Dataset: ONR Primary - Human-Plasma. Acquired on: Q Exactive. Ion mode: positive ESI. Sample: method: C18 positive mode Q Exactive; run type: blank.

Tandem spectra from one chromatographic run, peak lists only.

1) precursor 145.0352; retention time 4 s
strong (>30%): 122.019
medium (5-30%): 84.960 97.008 102.970 121.966

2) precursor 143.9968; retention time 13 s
strong (>30%): 84.960 122.019
medium (5-30%): 97.008 102.970 120.024 120.965 120.981
weak (<5%): 102.948

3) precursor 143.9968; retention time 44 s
strong (>30%): 84.960 120.024 122.019
medium (5-30%): 97.008 102.970 120.981

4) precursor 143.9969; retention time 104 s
strong (>30%): 84.960 120.024 122.019
medium (5-30%): 97.008 102.970 120.981

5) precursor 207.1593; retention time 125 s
strong (>30%): 84.960 143.997
medium (5-30%): 102.970 120.981 125.986 149.059 165.114
weak (<5%): 148.087 162.006

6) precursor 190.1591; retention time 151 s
strong (>30%): 149.023 190.159
medium (5-30%): 91.913 107.060 148.087
weak (<5%): 54.007 89.976 108.109

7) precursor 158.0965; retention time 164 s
strong (>30%): 158.097
medium (5-30%): 102.091

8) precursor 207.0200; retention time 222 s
strong (>30%): 115.964 133.975
medium (5-30%): 116.973 165.991 184.001
weak (<5%): 156.990

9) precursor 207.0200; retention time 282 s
strong (>30%): 115.964 133.975
medium (5-30%): 116.972 165.991 184.002

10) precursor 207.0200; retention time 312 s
strong (>30%): 115.964 133.975
medium (5-30%): 156.990 165.991 184.001
weak (<5%): 116.972

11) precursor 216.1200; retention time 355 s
strong (>30%): 133.930 151.940
medium (5-30%): 80.948 169.951 174.956
weak (<5%): 92.900

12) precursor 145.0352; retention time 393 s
strong (>30%): 122.019
medium (5-30%): 62.929 84.960 97.008 121.966

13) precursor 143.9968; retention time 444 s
strong (>30%): 84.960 122.019
medium (5-30%): 97.008 102.970 120.024 120.981

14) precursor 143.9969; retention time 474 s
strong (>30%): 84.960 120.024 122.019
medium (5-30%): 97.008 102.970 120.981

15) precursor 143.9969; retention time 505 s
strong (>30%): 84.960 122.019
medium (5-30%): 97.008 102.970 120.024 120.981

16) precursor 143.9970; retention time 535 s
strong (>30%): 84.960 120.024 122.019
medium (5-30%): 97.008 102.970 120.981

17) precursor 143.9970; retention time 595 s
strong (>30%): 84.960 120.024 122.019
medium (5-30%): 60.958 79.018 88.023 97.008 102.970 120.981 121.966

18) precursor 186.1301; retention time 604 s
strong (>30%): 186.128
medium (5-30%): 53.965 79.021 84.960 88.022 107.052 116.997

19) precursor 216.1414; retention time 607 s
strong (>30%): 151.938 216.142
medium (5-30%): 80.948 92.053 92.900 133.927 157.026 176.146
weak (<5%): 169.949

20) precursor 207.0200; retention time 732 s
strong (>30%): 115.964 133.975
medium (5-30%): 165.991 184.002
weak (<5%): 116.972 156.991

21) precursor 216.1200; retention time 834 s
strong (>30%): 133.929 151.940
medium (5-30%): 80.948 90.977 134.071 169.951 174.956 175.098

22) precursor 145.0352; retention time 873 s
strong (>30%): 121.966 122.019
medium (5-30%): 62.929 84.960 97.008

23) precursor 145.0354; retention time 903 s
strong (>30%): 122.019
medium (5-30%): 84.960 97.008 102.971 121.966

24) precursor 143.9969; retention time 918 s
strong (>30%): 84.960 120.024 122.019
medium (5-30%): 97.008 102.970 120.981

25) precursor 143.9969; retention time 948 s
strong (>30%): 84.960 120.024 122.019
medium (5-30%): 97.008 102.970 120.981
